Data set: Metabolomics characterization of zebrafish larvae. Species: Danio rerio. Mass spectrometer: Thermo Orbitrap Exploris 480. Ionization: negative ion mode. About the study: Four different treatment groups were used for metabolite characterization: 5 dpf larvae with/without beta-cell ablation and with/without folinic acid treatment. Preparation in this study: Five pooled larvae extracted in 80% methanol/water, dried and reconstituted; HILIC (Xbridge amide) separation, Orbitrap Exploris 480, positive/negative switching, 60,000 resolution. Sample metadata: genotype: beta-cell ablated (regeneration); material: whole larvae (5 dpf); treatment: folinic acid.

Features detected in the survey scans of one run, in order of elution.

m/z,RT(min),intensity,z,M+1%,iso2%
227.005,10.64,1.3e5,-,-,-
213.086,10.64,1.2e5,-,-,-
235.116,10.64,9.5e4,-,-,-
137.028,10.65,1.5e5,-,-,-
117.019,10.65,5.9e4,-,-,-
94.981,10.67,2.7e5,-,-,-
109.986,10.68,7.1e4,-,-,-
112.986,10.71,4.2e5,-,-,-
179.038,10.71,3.3e5,-,-,-
119.017,10.71,1.3e5,-,-,-
96.976,10.71,6.9e4,-,-,-
196.994,10.72,4.1e5,-,-,-
232.979,10.72,2.8e5,-,-,-
156.001,10.72,1.3e5,-,-,-
179.056,10.72,1.3e5,-,-,-
174.954,10.72,1.1e5,-,-,-
271.999,10.74,6.3e4,-,-,-
252.988,10.75,8.0e4,-,-,-
78.959,10.75,7.7e4,-,-,-
119.035,10.76,5.9e5,1,5,-
112.986,10.76,4.6e5,-,-,-
232.925,10.76,2.4e5,-,-,-
187.120,10.76,1.7e5,-,-,-
163.025,10.76,6.8e4,-,-,-
165.023,10.76,6.0e4,-,-,-
133.014,10.77,5.9e5,-,-,-
183.113,10.77,2.7e5,-,-,-
131.083,10.77,2.0e5,1,8,-
255.108,10.77,9.6e4,-,-,-
196.054,10.77,8.1e4,-,-,-
111.020,10.77,6.6e4,-,-,-
98.972,10.78,6.3e4,-,-,-
85.030,10.78,5.9e4,-,-,-
121.029,10.81,3.9e5,-,-,-
185.028,10.82,4.0e5,-,-,-
191.020,10.82,3.8e5,-,-,-
161.046,10.82,9.9e4,-,-,-
165.040,10.82,7.5e4,-,-,-
166.984,10.83,2.1e5,-,-,-
154.947,10.83,1.7e5,-,-,-
87.009,10.83,1.1e5,-,-,-
140.986,10.85,3.1e5,-,-,-
134.047,10.85,1.3e5,-,-,-
151.040,10.85,8.3e4,-,-,-
115.040,10.89,1.4e5,-,-,-
112.052,10.89,1.3e5,-,-,-
156.997,10.90,1.4e5,-,-,-
104.043,10.91,2.1e5,-,-,-
218.964,10.91,1.1e5,-,-,-
250.982,10.92,8.2e4,-,-,-
112.986,10.96,4.0e5,1,4,-
279.039,10.96,6.6e4,-,-,-
256.961,10.98,6.2e4,-,-,-
117.046,11.02,1.5e5,-,-,-
97.041,11.02,9.5e4,-,-,-
210.932,11.04,1.0e5,-,-,-
112.986,11.11,4.0e5,-,-,-
286.912,11.11,6.9e4,-,-,-
96.970,11.12,6.7e5,-,-,-
123.902,11.12,6.3e4,-,-,-
89.024,11.16,1.7e5,-,-,-
112.986,11.17,3.8e5,-,-,-
101.024,11.18,1.8e5,-,-,-
105.019,11.18,1.4e5,-,-,-
99.009,11.18,8.0e4,-,-,-
135.045,11.24,7.0e4,-,-,-
120.032,11.26,1.7e5,-,-,-
112.986,11.28,3.8e5,-,-,-
208.935,11.28,2.6e5,-,-,-
85.004,11.31,5.6e5,-,-,-
130.087,11.31,6.7e4,-,-,-
244.985,11.40,5.9e4,-,-,-
112.986,11.41,3.8e5,-,-,-
89.024,11.41,1.4e5,-,-,-
99.006,11.43,9.7e4,-,-,-
157.123,11.45,7.8e4,-,-,-
96.970,11.46,5.2e5,-,-,-
105.019,11.48,1.2e5,-,-,-
103.042,11.50,8.6e4,-,-,-
94.981,11.51,1.9e5,-,-,-
71.014,11.51,6.7e4,-,-,-
85.004,11.59,5.2e5,-,-,-
83.025,11.60,1.3e5,-,-,-
89.024,11.62,1.5e5,-,-,-
120.032,11.68,2.2e5,-,-,-
350.861,11.68,8.0e4,-,-,-
272.883,11.70,6.1e5,-,-,-
314.930,11.70,1.1e5,1,25,-
182.989,11.71,1.3e5,-,-,-
236.953,11.73,6.0e5,-,-,-
237.952,11.73,1.1e5,-,-,-
85.004,11.76,5.1e5,-,-,-
112.986,11.77,4.1e5,1,3,-
162.982,11.77,8.5e4,-,-,-
273.883,11.78,1.3e5,-,-,-
105.019,11.83,1.3e5,-,-,-
274.880,11.83,7.2e4,-,-,-
255.233,11.85,2.5e5,-,-,-
117.929,11.86,1.4e5,-,-,-
85.004,11.90,5.3e5,1,3,-
134.895,11.90,8.4e4,-,-,-
112.986,11.91,3.9e5,-,-,-
111.020,11.95,6.0e4,-,-,-
91.004,11.98,1.2e5,-,-,-
112.986,12.00,3.2e5,-,-,-
94.981,12.02,1.7e5,-,-,-
120.032,12.03,2.5e5,-,-,-
150.042,12.03,6.3e4,-,-,-
88.988,12.07,7.1e4,-,-,-
104.043,12.08,2.1e5,-,-,-
98.972,12.09,9.9e4,-,-,-
116.072,12.09,6.0e4,-,-,-
127.001,12.11,5.9e5,-,-,-
112.986,12.11,3.4e5,-,-,-
74.025,12.11,8.1e4,-,-,-
115.040,12.12,1.7e5,-,-,-
102.020,12.12,1.1e5,-,-,-
85.004,12.13,4.8e5,-,-,-
89.024,12.14,1.7e5,-,-,-
142.020,12.18,8.0e4,-,-,-
104.043,12.19,2.3e5,-,-,-
96.970,12.21,5.4e5,-,-,-
223.020,12.22,1.0e5,-,-,-
185.043,12.22,7.8e4,-,-,-
143.916,12.23,3.2e5,-,-,-
232.975,12.23,6.9e4,-,-,-
112.986,12.27,3.4e5,-,-,-
89.024,12.27,1.6e5,-,-,-
95.025,12.27,1.0e5,-,-,-
105.019,12.28,1.4e5,-,-,-
96.970,12.35,5.4e5,-,-,-
121.029,12.35,3.7e5,-,-,-
89.024,12.35,1.7e5,-,-,-
117.046,12.35,1.3e5,-,-,-
97.041,12.35,9.2e4,-,-,-
176.936,12.37,2.2e5,-,-,-
215.960,12.44,7.2e4,-,-,-
85.004,12.46,3.8e5,-,-,-
318.848,12.54,9.1e4,-,-,-
135.045,12.55,6.0e4,-,-,-
162.893,12.56,4.6e5,-,-,-
85.004,12.56,4.2e5,-,-,-
156.895,12.60,2.6e5,-,-,-
89.024,12.60,1.7e5,-,-,-
160.893,12.61,3.2e5,-,-,-
143.916,12.61,3.1e5,-,-,-
159.894,12.61,2.9e5,-,-,-
316.847,12.61,6.4e4,-,-,-
312.850,12.63,5.9e4,-,-,-
158.893,12.68,1.6e5,-,-,-
135.045,12.68,7.6e4,-,-,-
239.871,12.69,4.4e5,-,-,-
241.870,12.69,7.9e4,-,-,-
234.872,12.70,6.8e5,-,-,-
96.970,12.70,4.6e5,-,-,-
242.873,12.70,4.4e5,-,-,-
202.987,12.70,3.1e5,-,-,-
164.895,12.70,2.0e5,-,-,-
161.894,12.70,1.8e5,-,-,-
204.904,12.70,5.9e4,-,-,-
158.939,12.71,3.1e5,-,-,-
143.071,12.71,6.1e4,-,-,-
273.883,12.72,1.0e5,-,-,-
350.860,12.72,6.3e4,-,-,-
96.970,12.75,4.6e5,-,-,-
236.870,12.75,4.3e5,-,-,-
97.041,12.75,7.6e4,-,-,-
117.046,12.76,1.2e5,-,-,-
157.087,12.79,1.0e5,-,-,-
315.938,12.79,7.1e4,-,-,-
85.004,12.83,3.6e5,-,-,-
89.024,12.83,1.6e5,-,-,-
172.994,12.85,7.9e4,-,-,-
195.906,12.86,4.7e5,-,-,-
187.010,12.86,4.6e5,1,14,-
169.995,12.86,1.3e5,-,-,-
121.016,12.86,6.9e4,-,-,-
184.010,12.87,5.4e5,1,11,-
196.903,12.87,1.6e5,-,-,-
283.264,12.87,1.4e5,-,-,-
103.042,12.88,8.0e4,-,-,-
120.032,12.92,2.5e5,-,-,-
171.103,12.92,9.7e4,-,-,-
186.008,12.92,8.6e4,-,-,-
97.041,12.92,6.4e4,-,-,-
273.891,12.93,2.0e5,-,-,-
305.023,12.93,7.8e4,-,-,-
134.895,12.93,6.1e4,-,-,-
96.970,12.95,4.3e5,-,-,-
143.916,12.95,3.4e5,-,-,-
112.986,12.95,2.8e5,-,-,-
185.963,12.95,1.8e5,-,-,-
117.929,12.95,1.2e5,-,-,-
232.975,12.95,8.2e4,-,-,-
121.029,12.96,3.2e5,-,-,-
83.025,12.96,1.1e5,-,-,-
129.056,12.96,8.8e4,-,-,-
210.901,12.96,7.4e4,-,-,-
192.911,12.97,1.6e5,-,-,-
91.004,12.97,1.2e5,-,-,-
